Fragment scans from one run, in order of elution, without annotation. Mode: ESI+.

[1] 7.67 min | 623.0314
# m/z	Int.
269.9377	3.8
289.9420	6.3
331.9532	9.6
351.9601	7.0
353.9549	3.9
393.9695	19.9
395.9650	3.8
413.9754	12.8
415.9706	12.7
455.9865	18.7
457.9837	5.0
475.9926	18.6
477.9887	33.5
540.0052	94.7
541.0079	11.3
558.0161	32.2
623.0312	100.0

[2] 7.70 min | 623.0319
# m/z	Int.
287.9457	4.4
289.9427	6.0
329.9587	4.6
331.9524	9.2
351.9614	8.0
393.9701	18.2
395.9636	4.1
413.9768	9.7
415.9715	10.6
455.9870	17.0
457.9858	5.5
475.9921	19.7
477.9884	33.3
478.9876	4.2
540.0048	88.1
541.0066	11.0
558.0169	30.5
623.0309	100.0

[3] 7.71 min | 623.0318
# m/z	Int.
289.9429	5.7
290.9272	5.4
331.9522	10.1
351.9596	8.7
353.9554	4.4
393.9695	21.2
413.9750	14.0
415.9729	12.3
455.9863	17.8
457.9836	6.0
475.9924	21.2
477.9886	36.4
478.9880	5.2
540.0061	92.7
541.0080	10.5
558.0159	35.1
559.0188	5.0
623.0323	100.0

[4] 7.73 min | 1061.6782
# m/z	Int.
275.2007	8.6
333.2022	9.6
459.2411	10.0
645.3683	8.6
699.4175	9.0
755.4661	12.6
757.4565	12.5
785.4864	8.3
881.5668	8.6
899.5518	11.9
900.5955	9.2
901.5713	16.6
902.5919	10.6
915.5784	8.4
917.5558	15.5
918.5795	13.0
1059.6637	45.7
1061.6776	100.0

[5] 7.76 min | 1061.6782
# m/z	Int.
333.2041	14.2
335.2117	10.9
589.3279	11.4
697.4205	9.5
739.4381	12.9
741.4420	12.9
755.4684	13.3
757.4540	15.1
771.4702	10.1
883.5714	9.0
899.5667	17.7
900.5494	12.0
901.5714	20.0
973.5891	16.8
974.5997	11.1
1058.6619	14.5
1059.6664	64.3
1061.6743	100.0

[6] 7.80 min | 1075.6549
# m/z	Int.
229.1428	18.7
277.2153	19.3
419.1921	19.7
461.2486	19.3
587.3492	23.9
603.3487	21.5
645.3668	19.0
655.3714	20.2
701.4228	21.2
729.4517	22.0
753.4603	19.3
771.4594	28.2
795.4632	19.3
915.5502	49.0
916.5507	19.8
917.5438	22.8
1073.6471	33.6
1075.6566	100.0

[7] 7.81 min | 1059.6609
# m/z	Int.
333.1969	19.4
389.2266	15.4
517.3463	14.6
571.3186	18.8
657.3517	14.6
715.4421	16.0
741.4500	23.3
755.4603	18.4
811.4515	16.2
865.5498	17.9
883.5656	15.8
899.5609	28.1
900.5450	18.5
901.5692	21.2
971.5704	26.0
973.6039	15.5
1057.6589	30.3
1059.6614	100.0

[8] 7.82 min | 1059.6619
# m/z	Int.
333.1988	12.9
335.2139	20.0
405.2233	16.7
589.3376	17.1
629.3596	17.3
655.3783	13.9
697.4182	12.6
741.4609	18.3
755.4670	21.2
757.4517	14.2
771.4559	13.7
899.5535	23.1
901.5654	18.4
971.5784	23.6
972.5750	16.7
973.6036	16.6
1057.6471	27.4
1059.6617	100.0

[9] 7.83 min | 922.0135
# m/z	Int.
109.0687	3.1
155.1157	3.2
405.2258	5.1
417.2139	5.0
421.2071	3.6
431.2444	3.7
443.2437	3.7
477.2526	3.6
496.2953	3.7
589.3322	9.9
590.3323	3.3
592.3545	3.4
603.3541	5.0
604.3519	3.1
645.3737	4.4
749.4574	11.8
750.4430	4.3
922.0155	100.0

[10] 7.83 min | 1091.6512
# m/z	Int.
405.2272	44.8
417.2281	23.0
559.3218	32.8
573.3431	27.1
589.3414	24.8
591.3316	22.8
601.3420	35.0
615.3506	23.4
622.0258	28.2
631.3403	22.3
657.3503	22.0
671.3823	35.1
741.4568	24.4
761.4433	35.0
919.5411	22.5
933.5547	25.2
1089.6742	24.1
1091.6476	100.0

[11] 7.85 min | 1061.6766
# m/z	Int.
335.2213	14.1
389.2280	16.1
405.2304	14.4
433.2529	14.7
589.3297	14.1
629.3677	15.1
683.4294	18.0
755.4631	17.0
769.4831	14.1
899.5793	15.6
901.5631	28.8
902.5792	15.6
972.5816	14.2
973.5742	13.9
1057.6427	14.2
1058.6514	21.5
1059.6659	39.1
1061.6754	100.0

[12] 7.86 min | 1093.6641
# m/z	Int.
417.2159	16.7
433.2439	17.1
461.2497	17.3
465.2467	18.6
487.2658	17.9
559.3245	16.4
577.3442	16.1
629.3718	18.4
655.3762	15.9
711.4432	22.4
761.4490	17.7
773.4451	18.5
887.5596	18.1
919.5479	18.0
921.5652	20.2
933.5553	32.0
1091.6510	75.6
1093.6675	100.0

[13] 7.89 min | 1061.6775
# m/z	Int.
335.2210	11.7
449.2466	8.5
599.3696	8.6
629.3654	10.2
755.4756	15.9
757.4562	9.1
769.4786	11.3
811.4822	8.8
867.5643	10.2
899.5876	8.6
901.5750	20.8
902.5726	12.1
915.5940	9.0
973.5890	17.7
974.5957	10.3
1027.6700	10.4
1059.6600	23.4
1061.6827	100.0

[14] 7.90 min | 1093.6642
# m/z	Int.
333.2010	16.4
405.2210	18.9
461.2467	17.2
503.2586	24.6
587.3585	17.4
589.3241	17.3
603.3550	18.5
615.3586	27.6
631.3416	16.0
643.3572	18.5
649.3708	16.4
683.4445	18.1
743.4689	17.7
921.5659	24.8
933.5703	29.5
934.5505	20.1
1091.6566	50.2
1093.6667	100.0

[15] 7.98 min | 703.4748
# m/z	Int.
184.0734	66.0
211.0586	25.7
223.1317	30.1
247.1299	44.7
303.1559	44.3
317.2087	24.4
335.2194	49.2
375.1773	21.9
391.2455	51.5
403.2412	19.2
433.2518	25.5
446.2637	23.7
463.2636	59.2
475.2664	25.5
527.2954	69.2
597.3743	54.4
615.3870	100.0
616.3863	39.1

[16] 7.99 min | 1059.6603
# m/z	Int.
305.1360	17.7
589.3335	27.0
629.3681	19.6
715.4514	16.3
741.4498	32.5
743.4615	19.3
755.4679	29.0
813.4838	26.9
867.5516	20.2
889.5696	19.3
901.5651	40.1
902.5797	20.8
971.5710	21.7
972.5750	19.6
973.5896	19.5
1013.6288	16.6
1025.6476	17.4
1059.6547	100.0

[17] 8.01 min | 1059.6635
# m/z	Int.
105.0722	24.1
207.1010	28.1
277.2139	29.0
293.2094	22.8
333.2042	23.8
335.2224	26.0
351.2148	28.1
587.3478	28.3
589.3393	32.5
601.3375	35.0
613.3350	26.8
629.3730	36.5
715.4372	22.7
729.4589	27.5
733.4642	25.8
813.4750	23.1
901.5807	47.8
1059.6642	100.0

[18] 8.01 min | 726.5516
# m/z	Int.
98.0648	4.5
123.1189	4.4
131.0849	5.2
145.1018	5.1
159.1208	5.4
184.0739	100.0
245.2290	7.0
257.2260	12.4
272.2545	5.5
274.2529	19.9
275.2381	19.7
276.2402	3.7
292.2627	4.0
306.2804	4.2
337.2700	6.3
528.4751	7.6
587.5364	5.6
589.5533	23.3

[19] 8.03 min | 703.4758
# m/z	Int.
173.1205	10.0
184.0752	100.0
247.1318	9.7
247.1635	10.3
251.1312	9.6
263.1278	13.3
335.1517	9.8
335.2178	22.9
373.2288	10.1
391.2299	13.1
407.2430	11.1
463.2658	19.4
475.2619	10.2
487.2656	28.9
488.2624	10.9
557.3519	16.7
575.3533	16.6
615.3875	19.3

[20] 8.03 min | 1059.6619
# m/z	Int.
147.1181	33.1
195.0666	29.8
275.2001	29.4
333.2034	31.2
405.2177	26.5
461.2452	32.1
615.3456	32.1
633.3589	36.4
729.4440	26.6
755.4709	33.9
889.5581	49.1
901.5656	38.5
905.5584	32.1
937.5536	29.1
971.5731	36.5
972.5685	29.1
973.5974	31.3
1059.6616	100.0

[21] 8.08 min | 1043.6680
# m/z	Int.
147.1172	22.6
149.1286	20.3
163.1107	21.9
277.2118	22.9
589.3319	33.6
629.3835	32.3
741.4581	24.5
851.5599	22.9
881.5834	19.8
883.5626	24.7
884.5628	22.4
885.5726	27.3
955.5789	33.2
957.5883	28.0
958.6017	21.0
1009.6589	19.8
1041.6516	41.1
1043.6647	100.0

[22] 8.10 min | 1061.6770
# m/z	Int.
333.2031	15.5
531.3239	9.3
571.3530	9.2
587.3511	11.9
629.3659	15.7
635.4284	9.9
699.4496	9.1
727.4359	11.3
745.4535	10.0
755.4681	9.7
843.5645	11.5
889.5677	10.3
890.5663	10.7
973.5939	51.1
974.5923	31.1
975.6031	12.0
1059.6644	27.1
1061.6790	100.0

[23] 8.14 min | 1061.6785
# m/z	Int.
333.2037	10.7
405.2221	7.7
531.3275	8.3
629.3655	12.0
643.3833	8.0
683.4485	9.2
699.4400	8.0
715.4386	9.4
755.4708	11.0
813.4819	16.3
843.5648	10.4
885.5006	7.6
901.5705	12.2
902.5724	8.5
973.5911	58.0
974.5930	36.4
975.5998	11.9
1061.6807	100.0

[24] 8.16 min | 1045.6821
# m/z	Int.
133.1013	10.6
333.2023	14.4
515.3314	11.0
615.3577	11.6
629.3652	18.3
699.4509	12.1
701.4565	12.4
773.4734	11.1
797.4795	23.4
798.4819	13.4
811.4933	14.3
867.5632	10.6
885.5706	17.9
957.5889	74.9
958.5931	38.5
959.6002	13.8
1043.6689	12.4
1045.6824	100.0

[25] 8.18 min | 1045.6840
# m/z	Int.
333.2031	13.6
573.3395	9.7
587.3517	11.3
629.3665	13.7
645.3591	11.4
699.4440	10.6
701.4581	10.4
755.4792	10.8
797.4827	17.8
811.5064	10.1
867.5764	9.9
885.5765	13.5
939.5887	10.2
957.5921	57.7
958.5945	31.8
959.6012	10.9
1043.6670	13.5
1045.6803	100.0

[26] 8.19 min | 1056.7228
# m/z	Int.
107.0886	49.2
109.1041	52.2
119.0883	67.0
135.1190	49.9
147.1179	45.7
161.1342	59.6
173.1175	46.2
175.1147	58.7
259.2053	56.9
261.2204	67.0
275.2010	44.0
277.2152	67.6
589.3342	53.7
603.3510	48.7
715.4390	59.0
813.4747	46.4
901.5757	47.1
973.5901	100.0

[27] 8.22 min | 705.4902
# m/z	Int.
184.0751	16.6
207.1005	18.6
211.0565	11.9
263.1246	16.1
303.1535	11.0
335.2167	15.8
391.2457	15.7
423.2359	24.1
435.2325	22.5
463.2670	23.7
475.2662	12.4
487.2656	100.0
488.2719	30.7
557.3431	26.1
575.3557	61.3
576.3571	20.3
617.4036	55.1
618.4048	13.7

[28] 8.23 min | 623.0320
# m/z	Int.
269.9349	6.2
287.9466	4.5
289.9416	8.6
329.9542	4.5
331.9542	12.9
351.9606	10.0
353.9567	6.6
393.9705	26.9
413.9760	17.0
415.9718	15.4
455.9871	22.8
457.9832	8.2
475.9942	22.2
477.9881	42.2
540.0057	100.0
541.0085	14.8
558.0167	31.4
623.0321	92.4

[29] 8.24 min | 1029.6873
# m/z	Int.
303.2275	20.3
459.2689	13.5
517.3426	12.1
537.3070	18.1
613.3586	17.0
701.4547	18.5
757.4921	13.2
797.4775	13.4
811.4875	13.2
869.5763	18.1
870.5815	15.4
885.5610	17.6
886.5862	12.1
939.5818	22.8
941.6068	34.6
942.6016	17.2
1027.6731	41.1
1029.6885	100.0

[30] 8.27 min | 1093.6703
# m/z	Int.
181.0481	20.0
249.1103	23.7
265.1401	19.2
293.1346	17.2
405.2250	18.5
449.2465	17.1
465.2497	18.3
577.3359	19.0
589.3356	20.0
601.3357	17.9
603.3464	22.0
615.3464	28.9
617.3588	17.3
629.3673	19.3
631.3597	20.8
633.3546	19.1
921.5508	32.9
1093.6680	100.0

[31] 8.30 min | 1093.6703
# m/z	Int.
181.0453	11.9
449.2503	13.7
465.2444	11.4
561.3373	12.7
575.3505	11.5
577.3312	24.1
591.3508	11.9
603.3480	13.7
615.3461	15.5
631.3474	13.8
633.3584	16.1
645.3618	11.4
661.3572	15.1
703.4344	17.6
805.4701	13.1
921.5539	37.7
922.5629	22.9
1093.6659	100.0

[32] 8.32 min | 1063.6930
# m/z	Int.
333.2024	6.9
587.3591	6.8
589.3337	6.9
601.3329	6.0
603.3524	9.0
617.3658	6.2
715.4393	6.5
729.4524	7.7
743.4717	11.0
773.4556	6.4
889.5657	12.9
903.5835	20.1
904.5753	10.2
933.5538	13.8
934.5682	9.3
975.6127	8.9
1061.6823	20.7
1063.6925	100.0

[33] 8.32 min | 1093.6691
# m/z	Int.
181.0466	20.2
249.1090	20.9
365.1588	23.8
393.2257	16.9
561.3329	19.0
577.3315	29.2
589.3347	20.6
603.3438	20.6
615.3524	28.2
643.3599	20.9
645.3577	22.6
661.3553	21.9
749.4493	26.2
750.4566	17.6
805.4745	18.7
921.5500	44.9
922.5625	27.8
1093.6753	100.0

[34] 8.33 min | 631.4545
# m/z	Int.
207.0990	61.2
208.1041	8.7
219.0955	6.8
233.1149	20.3
261.1476	13.4
305.1346	17.6
317.2087	53.2
318.2065	8.8
319.1501	6.7
319.2231	10.4
333.2025	5.9
375.2119	7.0
389.2270	13.7
501.3171	100.0
502.3217	34.3
529.3516	6.6
613.4407	10.8
631.4506	19.6

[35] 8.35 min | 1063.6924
# m/z	Int.
461.2502	6.7
587.3523	6.5
589.3337	11.9
601.3387	5.3
603.3519	6.6
641.3618	5.9
729.4628	5.7
741.4709	5.5
743.4761	8.4
757.4797	7.9
771.4617	5.3
889.5741	6.4
903.5859	20.0
904.5861	11.4
917.6032	8.6
933.5617	11.1
1061.6761	15.0
1063.6938	100.0

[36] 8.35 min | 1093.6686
# m/z	Int.
405.2205	18.5
477.2511	16.7
559.3416	17.0
561.3358	16.1
577.3342	38.5
589.3313	33.9
590.3383	15.4
591.3511	16.1
603.3496	22.2
659.3805	17.1
661.3599	21.9
703.4411	17.4
749.4441	53.1
750.4486	23.8
805.4677	18.7
921.5568	64.2
922.5609	31.2
1093.6686	100.0

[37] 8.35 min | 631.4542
# m/z	Int.
195.1006	5.4
207.0998	30.0
208.1027	4.8
219.0972	5.9
233.1152	7.5
261.1438	13.1
305.1325	25.0
317.2076	58.1
318.2104	16.1
319.2267	9.1
333.2013	5.3
337.2346	6.7
389.2313	9.8
501.3181	100.0
502.3171	30.4
503.3297	7.3
613.4497	6.7
631.4487	9.9

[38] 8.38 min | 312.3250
# m/z	Int.
102.0932	13.0
109.1032	2.4
114.0891	2.2
116.1100	7.3
133.1000	3.4
158.1534	2.3
167.1391	2.9
172.1703	2.7
184.2038	2.2
199.1463	2.6
214.2154	4.8
220.1516	2.5
230.1382	3.9
237.2091	2.8
249.1672	2.3
269.2914	3.0
310.3008	5.2
312.3243	100.0

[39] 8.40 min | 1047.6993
# m/z	Int.
405.2244	11.5
461.2542	9.4
587.3540	12.9
589.3422	9.4
603.3495	9.5
715.4454	9.6
757.4532	10.0
869.5797	10.1
873.5808	10.0
887.5927	23.6
888.6014	10.4
903.5955	10.0
917.5662	13.2
957.5898	15.0
958.6057	10.1
959.6100	10.4
1045.6813	41.7
1047.6969	100.0

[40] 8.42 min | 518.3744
# m/z	Int.
249.0660	4.8
305.1291	24.8
306.1329	4.4
361.1911	100.0
362.1951	22.9
363.1974	3.1
417.2530	38.9
418.2574	9.7
473.3169	11.7
474.3199	3.3

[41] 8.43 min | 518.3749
# m/z	Int.
249.0665	8.1
305.1293	35.2
306.1315	6.1
361.1913	100.0
362.1941	21.7
417.2542	33.1
418.2565	8.1
473.3175	11.0
474.3169	3.3

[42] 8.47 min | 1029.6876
# m/z	Int.
259.1662	19.1
335.2196	20.1
629.3637	24.6
700.4438	17.5
701.4630	17.2
717.4581	26.0
755.4716	18.7
757.4854	19.0
781.4832	33.6
851.5726	17.1
869.5757	34.0
870.5780	26.6
883.5908	17.2
939.5828	29.2
941.6002	51.2
942.6022	31.0
1027.6702	36.7
1029.6869	100.0

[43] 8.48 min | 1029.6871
# m/z	Int.
335.2183	26.5
557.3480	20.3
558.3486	19.4
629.3681	18.6
669.3952	23.7
717.4547	38.7
741.4613	19.4
781.4914	30.5
851.5682	23.5
867.5770	22.3
869.5765	48.6
870.5794	30.2
901.5711	21.3
939.5974	21.3
941.5970	54.6
942.6017	28.4
1027.6848	31.3
1029.6874	100.0

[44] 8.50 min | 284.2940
# m/z	Int.
95.0926	1.4
97.1062	3.1
98.0957	1.5
99.1044	1.3
109.0894	1.0
109.1052	1.3
127.1304	0.9
182.1845	1.2
184.2074	1.3
196.2064	1.0
210.2155	1.3
240.2622	1.2
252.2649	1.4
266.2838	18.6
267.2831	4.1
282.1310	1.0
282.2759	2.8
284.2936	100.0

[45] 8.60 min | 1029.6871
# m/z	Int.
317.2080	23.6
333.2021	23.2
335.2196	30.2
629.3720	24.2
739.4731	28.8
755.4728	28.9
781.4907	18.4
811.5668	21.5
853.5123	59.3
854.5156	27.1
907.5908	20.0
923.5844	26.0
924.5948	18.6
941.6001	100.0
942.5975	74.1
943.6047	24.3
1027.6774	19.1
1029.6865	82.1

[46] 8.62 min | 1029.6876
# m/z	Int.
335.2179	20.6
433.2550	14.3
629.3665	23.5
683.4489	15.6
725.4567	13.4
755.4664	21.1
781.4852	24.1
782.4928	13.5
795.5024	13.1
853.5076	40.9
854.5089	17.2
869.5836	13.4
907.5879	15.6
923.5862	21.5
941.5974	100.0
942.6028	52.6
943.5960	14.0
1029.6857	80.8

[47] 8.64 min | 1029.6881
# m/z	Int.
335.2163	23.6
557.3414	18.8
629.3683	35.5
630.3701	16.7
643.3826	20.1
669.4013	15.6
683.4503	17.8
755.4661	20.8
781.4846	37.9
782.4903	22.0
795.5062	24.4
853.5087	36.7
854.5168	15.8
923.5931	19.0
941.5986	100.0
942.6003	56.2
943.6092	17.2
1029.6892	80.1

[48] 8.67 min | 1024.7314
# m/z	Int.
121.1029	56.3
135.1178	50.0
139.1141	46.1
147.1205	47.2
155.1082	47.4
159.1173	47.4
161.1362	39.7
163.1118	44.6
173.1260	44.8
243.2138	39.8
261.2217	100.0
263.2368	44.6
275.2022	46.6
277.2147	85.4
335.2166	54.5
629.3807	63.8
781.4875	39.2
941.5966	87.1

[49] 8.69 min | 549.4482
# m/z	Int.
109.1047	1.6
267.2702	3.2
279.0835	2.0
282.2799	2.1
284.3338	3.9
289.0715	1.8
296.2593	2.8
296.3355	2.2
307.1079	3.9
335.1430	2.2
363.1715	5.9
391.1994	10.8
392.2047	3.2
447.2636	4.0
448.2674	3.1
494.0026	2.1
547.4279	1.8
549.4469	100.0

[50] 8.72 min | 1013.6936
# m/z	Int.
335.2139	16.6
629.3669	23.8
669.3978	19.1
683.4508	16.7
685.4623	25.0
699.4504	16.3
701.4647	25.6
741.4863	25.7
781.4913	22.3
837.5150	18.1
851.5704	16.3
853.5829	24.6
867.5981	22.9
908.5978	16.1
925.6069	82.5
926.6091	48.1
927.6126	20.8
1013.6894	100.0

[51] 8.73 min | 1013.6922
# m/z	Int.
335.2211	23.8
685.4664	26.8
701.4572	53.4
725.4530	28.7
739.4753	39.6
741.4938	33.9
797.4983	26.1
851.5550	31.2
853.5822	33.5
867.5501	26.4
885.5743	30.6
923.5873	50.6
924.5903	34.1
925.6030	98.8
926.6030	50.6
927.6089	28.7
1011.6728	26.6
1013.6838	100.0

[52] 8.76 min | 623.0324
# m/z	Int.
287.9482	3.8
291.9390	4.5
331.9531	8.7
351.9597	6.6
373.9617	4.0
393.9697	20.4
395.9646	4.6
413.9763	12.5
415.9710	12.5
455.9870	16.5
457.9830	5.7
475.9924	20.3
477.9884	36.1
540.0063	95.5
541.0080	11.3
558.0175	33.1
559.0222	4.0
623.0317	100.0

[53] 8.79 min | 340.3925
# m/z	Int.
102.0952	2.1
116.1080	4.5
142.1206	1.0
144.1356	1.1
173.1765	1.2
256.2557	1.0
321.3154	1.2
322.3505	1.1
338.2810	1.6
338.3400	30.2
340.3915	100.0

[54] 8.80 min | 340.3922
# m/z	Int.
98.0647	0.6
102.0938	1.2
107.0866	0.7
111.0784	0.8
126.0973	0.5
144.1383	0.5
296.3328	0.7
338.2397	0.8
338.3417	11.7
340.3914	100.0

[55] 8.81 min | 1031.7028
# m/z	Int.
335.2200	15.7
433.2574	13.3
587.3569	12.5
617.3614	14.9
629.3736	20.5
643.3870	13.0
699.4503	16.8
717.4572	17.5
755.4685	13.2
769.4893	20.6
783.4995	15.7
857.5709	16.6
871.5950	15.5
943.6110	99.4
944.6221	58.2
945.6212	16.7
1029.6898	15.1
1031.7014	100.0

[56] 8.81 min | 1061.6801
# m/z	Int.
181.0452	23.1
377.2317	23.4
393.2285	35.3
433.2524	22.8
461.2472	29.8
599.3540	29.2
617.3665	50.3
618.3831	26.3
629.3698	30.7
673.3914	35.1
673.4622	24.9
685.3960	29.4
701.3854	33.2
801.4760	35.5
889.5649	43.6
890.5772	25.0
973.5886	33.0
1061.6837	100.0

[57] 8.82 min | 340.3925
# m/z	Int.
97.0988	0.6
102.0977	0.6
116.1063	0.8
135.1184	0.9
142.1231	0.5
256.2688	0.5
296.3337	0.7
298.3438	0.8
338.3419	4.1
340.3916	100.0

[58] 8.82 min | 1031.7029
# m/z	Int.
589.3401	15.4
629.3666	15.6
717.4607	11.4
741.4579	18.5
755.4715	19.3
769.4881	12.2
783.5082	14.9
813.4750	20.3
814.4738	14.8
857.5784	13.8
871.5947	15.1
901.5699	13.6
902.5789	12.0
943.6143	84.3
944.6173	47.3
945.6117	12.7
1013.6990	11.5
1031.7023	100.0

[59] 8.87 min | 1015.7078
# m/z	Int.
277.2114	18.2
571.3569	21.9
613.3736	18.8
631.3772	15.5
685.4554	17.2
715.4788	17.8
739.4952	22.7
797.4893	22.2
841.5797	18.7
855.5918	21.4
885.5685	29.4
886.5905	17.7
925.6129	25.7
927.6196	58.1
928.6193	32.2
929.6511	17.2
1013.7093	44.8
1015.7054	100.0

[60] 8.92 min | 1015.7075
# m/z	Int.
149.1330	23.0
335.2197	29.5
445.2514	25.0
557.3406	23.4
589.3373	31.4
629.3686	25.6
725.4547	27.1
741.4610	23.2
755.4675	24.0
797.4852	26.9
853.5765	25.0
867.5707	22.0
885.5756	39.1
925.6137	39.9
927.6157	56.0
928.6202	26.0
1013.7172	28.9
1015.7064	100.0

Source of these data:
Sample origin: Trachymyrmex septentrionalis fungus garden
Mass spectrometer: maXis
Study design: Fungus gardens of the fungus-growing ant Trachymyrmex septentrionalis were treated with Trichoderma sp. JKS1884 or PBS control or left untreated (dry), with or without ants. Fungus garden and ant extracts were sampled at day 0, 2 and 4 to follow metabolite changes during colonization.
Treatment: untreated (dry)
Extract: dichloromethane:methanol 2:1
Time: day 2
Material: fungus garden
Data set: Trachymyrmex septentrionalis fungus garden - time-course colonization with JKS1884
